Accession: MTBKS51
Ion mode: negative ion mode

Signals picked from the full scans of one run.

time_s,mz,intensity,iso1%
1031,1211.885,4.4e1,-
1031,1104.870,4.3e1,-
1031,613.457,4.2e1,-
1031,1253.909,3.8e1,-
1031,885.693,2.7e1,-
1031,1113.820,2.6e1,-
1031,325.187,2.3e1,-
1031,1171.866,2.0e1,-
1031,1010.797,2.0e1,-
1032,1157.850,4.9e1,-
1032,144.927,4.3e1,-
1032,1212.905,2.9e1,-
1032,713.182,2.6e1,-
1032,1340.022,2.6e1,-
1032,996.808,2.6e1,-
1032,939.697,2.5e1,-
1032,1084.784,2.2e1,-
1032,920.694,2.2e1,-
1032,102.938,2.1e1,-
1032,1101.844,5.1e1,-
1032,1013.814,4.2e1,-
1032,1353.025,4.2e1,-
1032,586.380,3.5e1,-
1032,993.789,3.4e1,-
1032,1078.785,3.3e1,-
1032,1175.890,2.7e1,-
1032,114.938,2.3e1,-
1033,1196.883,5.4e1,-
1033,627.458,5.4e1,-
1033,931.731,3.4e1,-
1033,1061.814,3.4e1,-
1033,201.859,2.5e1,-
1033,986.801,4.9e1,-
1033,1296.937,4.7e1,-
1033,845.626,4.4e1,-
1033,1153.853,3.8e1,-
1033,1020.802,2.7e1,-
1034,1103.847,6.5e1,-
1034,1145.852,5.5e1,-
1034,1239.926,4.3e1,-
